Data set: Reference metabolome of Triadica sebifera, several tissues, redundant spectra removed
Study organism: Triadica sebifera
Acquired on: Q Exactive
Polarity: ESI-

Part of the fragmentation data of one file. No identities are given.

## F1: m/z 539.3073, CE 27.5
59.013	63
71.013	25
73.028	12
83.013	7
85.028	19
99.008	6
101.023	37
113.023	14
131.034	39
161.045	12
347.244	100
348.247	12
479.287	9

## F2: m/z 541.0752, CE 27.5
59.013	11
71.013	5
107.013	6
123.007	6
125.023	19
140.011	5
151.003	4
168.006	5
169.013	25
269.981	8
285.004	8
297.976	29
301.000	7
312.999	52
314.003	6
328.022	54
329.026	7
343.046	100
344.049	9
491.081	4

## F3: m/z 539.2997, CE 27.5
57.033	5
59.013	66
61.987	32
71.013	34
73.028	7
85.028	9
86.067	4
89.023	19
101.023	25
113.024	8
119.034	6
123.008	8
125.023	7
161.044	10
169.013	9
229.814	5
269.769	4
273.186	7
285.148	27
301.182	22
343.192	9
359.185	13
377.196	100
378.199	15
387.182	8
503.324	47
539.306	47

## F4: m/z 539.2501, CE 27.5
55.018	2
57.033	3
59.013	17
71.013	15
73.028	5
83.013	3
85.028	8
89.023	5
93.070	1
95.013	1
99.008	1
101.023	10
109.065	2
111.081	3
113.023	6
119.034	2
123.081	4
125.024	2
137.059	1
139.075	2
155.071	15
161.045	2
169.013	3
177.128	5
195.138	2
221.118	3
401.181	4
539.250	100

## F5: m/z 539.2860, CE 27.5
59.013	100
71.013	11
89.023	8
101.023	6
113.023	5
161.045	6
299.202	10

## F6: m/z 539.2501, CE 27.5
57.033	8
59.013	40
68.997	9
71.013	38
73.028	12
83.049	17
85.028	21
89.023	14
95.013	9
101.023	27
107.013	19
113.023	12
123.008	18
125.023	52
143.071	9
151.003	9
153.055	10
155.071	24
168.006	9
169.013	75
171.065	29
177.127	8
211.133	8
221.118	7
273.097	8
300.999	10
401.182	14
539.256	100

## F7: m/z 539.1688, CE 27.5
59.013	100
61.987	46
71.013	42
75.007	15
80.964	5
85.028	18
87.008	7
87.044	6
89.023	24
96.959	7
97.065	6
101.023	32
108.020	5
113.023	12
119.034	7
125.023	17
131.033	5
161.044	10
167.071	5
169.014	17
209.225	5
271.047	6
317.212	6
479.263	8
514.335	5

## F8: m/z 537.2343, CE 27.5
59.013	65
71.013	39
73.028	11
83.012	8
85.028	18
89.023	15
91.054	11
101.023	31
107.049	9
109.065	15
113.023	13
117.033	9
119.034	6
123.008	8
125.023	25
135.044	10
145.028	7
149.024	21
153.055	9
161.045	7
169.013	38
177.128	7
221.118	6
328.132	8
401.182	50
493.173	10
507.203	11
537.233	100

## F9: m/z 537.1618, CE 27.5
59.012	13
71.013	11
73.028	4
75.007	4
85.028	5
89.023	4
95.013	7
101.023	8
107.013	13
111.008	9
113.023	5
123.008	33
124.016	4
125.023	50
133.029	5
135.044	4
139.003	13
140.011	12
151.003	12
161.024	25
166.998	8
168.006	13
169.013	62
211.024	14
271.047	9
300.998	11
461.145	6
537.154	100

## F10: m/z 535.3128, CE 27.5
59.013	53
71.013	13
73.028	5
83.013	3
85.028	7
89.023	4
101.023	14
113.023	5
125.023	4
145.029	4
169.014	3
300.999	4
313.240	3
373.258	7
475.291	10
535.313	100

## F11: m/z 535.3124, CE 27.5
59.013	58
71.013	19
73.028	7
83.013	4
85.028	9
89.023	7
101.023	15
113.023	6
117.034	25
119.049	11
145.029	100
146.032	5
163.039	11
169.014	5
373.260	6
475.291	7
535.313	80

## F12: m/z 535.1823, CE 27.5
59.013	19
71.013	18
73.028	5
85.028	6
89.023	10
101.023	11
107.013	6
111.008	5
113.023	6
119.034	4
123.008	13
125.023	30
139.003	7
140.011	8
151.003	7
165.055	5
168.006	14
169.013	46
181.014	4
211.024	20
229.144	4
270.038	6
271.046	17
301.000	8
301.036	5
313.057	7
373.260	4
535.183	100

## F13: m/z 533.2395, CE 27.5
59.013	8
71.013	6
101.023	5
133.029	36
135.044	8
161.024	100
162.027	4
533.240	67

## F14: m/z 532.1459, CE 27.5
59.013	14
61.987	5
71.012	5
101.023	5
117.033	5
119.013	6
131.013	5
133.029	9
135.044	9
137.023	5
145.029	22
147.008	20
148.015	5
161.024	15
163.039	6
169.013	6
175.003	19
176.011	22
179.034	13
191.035	6
202.998	30
221.010	8
221.044	5
235.025	23
246.988	32
251.056	5
279.015	100
281.067	10

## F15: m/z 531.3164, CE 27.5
55.018	2
57.033	3
59.013	16
61.987	2
71.013	20
72.992	1
73.028	7
83.013	5
85.028	10
87.008	2
89.023	3
95.013	2
96.959	1
99.007	3
101.023	15
111.008	2
113.023	7
119.034	2
125.024	2
157.123	2
159.029	2
161.045	4
167.143	4
369.264	12
370.268	1
399.238	1
513.309	2
531.318	100

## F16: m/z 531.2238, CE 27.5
59.013	10
71.012	7
125.023	8
133.028	39
135.044	51
149.060	8
161.024	100
162.027	5
169.013	9
177.055	20
179.034	67
221.045	32
251.056	39
281.067	73
282.070	5
341.088	22

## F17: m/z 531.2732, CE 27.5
59.012	100
61.987	23
96.959	37
103.135	22
148.885	24
153.866	27
170.988	23
204.028	22
263.219	28

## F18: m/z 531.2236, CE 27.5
59.013	100
69.033	4
71.012	5
123.008	8
123.045	4
125.023	27
137.023	11
137.060	6
140.011	5
151.003	5
151.039	6
155.071	4
167.107	33
169.013	17
225.040	38
363.108	55
364.113	5
381.119	68
381.166	4
382.122	11
471.353	11
531.224	62

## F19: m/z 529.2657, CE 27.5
59.013	100
61.987	8
71.013	16
73.028	5
85.028	5
89.023	11
95.013	5
101.023	11
107.013	19
113.023	7
119.034	5
123.008	13
125.023	44
145.029	5
155.070	29
157.086	10
161.024	6
161.044	6
166.998	6
168.005	7
169.013	52
245.008	5
270.989	5
273.004	5
275.020	4
299.990	6
301.000	9
331.174	6

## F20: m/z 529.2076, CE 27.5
59.013	5
93.070	4
121.101	47
123.008	7
125.023	28
137.023	7
137.060	16
151.003	5
151.039	7
155.070	17
165.091	100
166.094	5
169.013	16
225.040	80
226.042	4
363.108	13
381.119	37
382.123	5
529.207	19

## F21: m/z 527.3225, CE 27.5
59.013	100
71.013	5
101.023	5
161.045	6

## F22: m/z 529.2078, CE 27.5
59.013	40
107.013	6
121.101	18
123.008	8
123.044	5
125.023	32
137.023	9
137.060	5
139.003	5
140.010	5
151.003	6
151.039	6
155.071	6
165.091	32
169.013	20
225.040	38
363.109	57
364.110	6
381.119	100
382.123	9
529.209	44

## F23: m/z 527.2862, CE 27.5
59.013	14
71.013	32
73.028	10
83.013	4
85.028	14
89.023	5
99.008	5
101.023	23
109.065	5
111.080	10
113.023	16
125.060	5
137.060	8
155.070	100
156.074	4
159.029	5
161.045	29
389.218	17

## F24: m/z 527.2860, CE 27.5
59.013	11
61.987	6
71.012	5
101.023	4
111.080	8
195.138	5
253.093	17
291.197	100
292.201	10

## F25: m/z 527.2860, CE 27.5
59.012	9
71.013	5
101.023	5
111.080	9
195.138	6
253.093	16
291.197	100
292.200	10

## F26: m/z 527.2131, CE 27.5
59.013	17
71.013	10
83.013	4
85.028	6
89.023	4
95.013	7
101.023	6
107.013	10
111.008	7
113.023	4
123.008	29
125.023	46
139.003	8
140.011	6
141.019	4
151.003	15
166.998	7
168.006	8
169.013	52
170.017	4
187.039	4
229.050	6
285.041	68
286.044	10
347.186	7
375.054	5
375.202	6
527.213	100

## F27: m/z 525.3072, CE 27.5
59.013	100
61.987	5
71.013	8
101.023	6
161.045	6
465.284	5

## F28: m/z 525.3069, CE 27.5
59.013	100
61.987	5
71.013	8
85.028	5
101.023	6
153.055	4
161.045	5
465.284	4

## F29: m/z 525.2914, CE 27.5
57.033	4
59.013	75
61.987	16
71.013	48
73.028	21
83.013	20
85.028	24
89.023	6
95.012	4
96.959	4
99.008	7
101.023	52
113.024	18
125.023	5
161.045	14
169.014	4
289.180	10
319.212	96
320.215	10
465.270	100
466.274	15

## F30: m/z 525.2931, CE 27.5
55.018	6
57.033	5
59.013	91
61.987	38
71.013	56
72.992	5
73.028	25
83.013	17
85.028	31
89.023	11
95.013	5
99.008	9
101.023	67
113.023	24
123.008	5
125.023	10
159.029	5
161.044	17
169.013	6
319.213	87
320.215	10
363.218	14
465.271	100
466.273	12

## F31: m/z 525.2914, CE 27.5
59.013	64
71.013	29
73.028	13
83.013	7
85.028	18
89.023	4
99.007	7
101.023	35
113.023	14
131.034	38
161.045	12
209.117	6
333.228	100
334.231	11
465.270	9

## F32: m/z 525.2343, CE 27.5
59.013	3
67.018	1
69.033	1
71.013	3
79.017	1
83.013	1
85.028	2
95.013	2
97.028	1
101.023	2
107.013	4
111.008	3
113.023	1
123.008	15
124.016	2
125.023	14
127.003	1
136.987	2
139.003	5
140.011	5
141.019	2
151.003	10
168.005	6
169.013	19
177.040	1
211.024	2
329.052	1
525.234	100

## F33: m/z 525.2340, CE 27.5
59.013	9
67.018	1
71.013	7
73.028	2
79.018	1
83.013	2
85.028	3
89.023	1
95.013	3
97.028	1
101.023	4
107.013	5
111.007	3
113.024	3
123.008	19
124.015	2
125.023	21
136.987	2
139.003	5
140.011	5
141.019	3
151.003	14
153.019	1
168.005	5
169.013	26
170.018	1
211.024	2
525.236	100

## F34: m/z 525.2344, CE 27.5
59.013	10
61.987	5
71.013	11
73.028	3
83.013	2
85.028	4
89.023	2
95.013	2
101.023	5
107.013	4
111.008	4
113.023	3
123.008	15
125.024	22
136.987	2
139.003	5
140.011	6
141.018	2
151.003	9
153.091	2
155.071	14
161.045	3
168.006	8
169.013	27
177.040	3
211.024	3
225.149	4
525.234	100

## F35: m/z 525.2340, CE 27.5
59.013	8
71.013	4
73.028	2
83.013	2
85.028	2
95.013	3
101.023	3
107.013	4
111.008	4
113.023	2
123.008	15
125.023	20
126.027	2
135.044	2
136.987	1
139.003	5
140.011	3
141.018	2
151.003	11
154.998	2
168.006	5
169.013	23
170.017	2
211.025	1
300.999	2
313.058	1
355.083	2
525.235	100

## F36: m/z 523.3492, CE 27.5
57.033	5
59.013	24
71.013	32
73.028	11
83.013	7
85.028	17
89.023	7
95.013	6
99.008	5
101.023	28
107.013	10
111.008	5
113.023	12
123.008	11
125.023	30
151.003	5
161.045	4
166.998	6
168.006	6
169.013	42
211.024	4
270.988	4
273.003	4
275.020	5
299.991	5
300.999	12
361.296	20
523.348	100

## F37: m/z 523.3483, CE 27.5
59.013	100
61.987	9
71.013	24
73.028	8
83.012	5
85.028	12
89.023	5
99.008	4
101.023	17
113.023	9
125.023	5
161.045	13
169.013	5
331.212	5
463.327	37
464.329	6

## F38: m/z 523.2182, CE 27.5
59.013	4
67.018	1
71.013	4
73.028	1
79.017	2
83.013	1
85.028	2
95.013	3
101.023	3
107.013	5
111.008	3
113.023	1
123.008	21
124.016	2
125.023	21
127.003	1
136.987	2
139.003	6
140.011	4
141.018	3
151.003	13
168.006	4
169.013	25
170.017	1
211.024	1
313.057	1
523.218	100

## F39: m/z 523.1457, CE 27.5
59.013	17
71.013	5
91.018	4
119.013	5
147.008	22
148.015	6
159.008	5
175.003	20
176.011	20
179.034	4
191.034	7
202.998	31
207.029	5
221.009	8
235.024	23
246.988	31
279.015	100
280.018	6

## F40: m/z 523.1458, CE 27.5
119.013	5
131.013	5
147.008	23
148.016	6
159.008	4
175.003	20
176.011	22
191.035	7
202.998	31
207.030	4
221.009	7
235.024	22
246.988	31
279.015	100
280.018	5

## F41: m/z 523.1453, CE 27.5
71.012	9
107.013	12
111.008	5
123.008	10
125.023	68
139.003	7
140.011	6
151.003	6
161.023	4
168.006	6
169.013	100
170.017	5
173.045	4
179.034	8
194.058	7
209.081	5
313.057	29
523.146	80

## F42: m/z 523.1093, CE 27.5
59.013	9
71.013	7
91.018	5
101.023	5
107.013	5
119.013	7
123.008	5
125.023	12
131.013	6
147.008	26
148.016	7
159.008	6
163.003	5
169.014	17
175.003	26
176.011	25
179.034	5
191.034	9
202.998	39
207.029	6
211.025	5
221.009	9
235.024	26
246.988	37
271.046	9
279.015	100
280.018	6
287.222	5

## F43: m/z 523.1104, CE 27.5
59.013	41
61.987	6
71.013	13
85.028	5
91.018	6
101.023	9
119.013	8
125.024	8
131.013	6
147.008	26
148.016	5
159.008	5
163.003	7
169.013	8
175.003	25
176.011	25
177.017	5
179.034	5
191.034	9
202.998	34
207.029	5
218.993	12
221.009	10
235.024	28
246.988	38
276.999	6
279.015	100
280.019	6

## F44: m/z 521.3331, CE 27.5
55.018	4
57.033	4
59.012	13
71.013	20
73.028	9
83.012	5
85.028	13
87.007	2
89.023	2
95.013	2
97.028	1
99.008	4
101.023	19
111.007	3
113.023	8
125.023	2
127.112	1
129.019	1
137.096	3
155.107	3
159.030	3
161.044	4
169.013	1
201.149	3
230.152	2
359.280	24
360.285	3
521.333	100

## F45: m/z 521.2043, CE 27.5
125.023	13
168.006	8
169.013	30
211.024	54
271.046	100
272.050	6
331.067	14
521.203	8

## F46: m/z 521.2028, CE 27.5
123.008	6
125.023	22
168.006	10
169.013	30
211.024	50
271.046	100
272.049	5
331.067	19
521.203	15

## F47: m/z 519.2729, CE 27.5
55.018	7
57.033	7
59.013	100
61.987	16
71.013	53
72.992	6
73.028	17
75.007	4
83.013	11
85.028	19
89.023	16
99.008	6
101.023	32
113.023	19
119.034	6
125.024	4
161.045	6
199.134	8
327.254	21
339.254	13
357.264	62
358.269	5
403.236	4
459.295	5
489.307	5
501.312	5

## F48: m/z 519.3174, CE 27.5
55.017	5
57.033	7
58.005	5
59.013	100
71.013	88
72.992	7
73.028	15
83.013	11
85.028	26
87.008	6
89.023	56
95.013	6
99.008	7
101.023	61
113.023	37
119.034	31
125.023	5
131.034	10
143.034	4
161.045	14
165.128	5
179.055	7
327.181	6
339.254	6
357.265	50
358.267	5
459.223	5
519.318	95

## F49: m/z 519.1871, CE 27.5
59.013	33
71.013	27
73.028	5
85.028	9
89.023	16
95.013	6
101.023	18
107.013	7
111.008	4
113.023	10
119.034	9
121.029	12
123.008	23
125.023	33
139.003	7
140.011	5
141.019	4
151.003	17
161.045	4
168.006	6
169.014	38
211.024	4
271.046	4
313.056	3
337.093	5
357.265	10
397.114	9
519.193	100

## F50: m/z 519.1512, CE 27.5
59.013	50
71.013	44
73.028	7
83.013	7
85.028	12
89.023	21
95.013	11
101.023	29
107.013	16
111.008	8
113.023	15
119.034	10
121.028	49
123.008	53
125.023	57
139.003	15
140.011	11
141.018	9
151.003	29
168.006	13
169.013	73
211.024	8
235.061	7
313.055	7
337.092	19
357.265	15
397.114	44
519.153	100

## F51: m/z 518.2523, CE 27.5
78.958	45
96.968	6
152.995	100
431.220	19
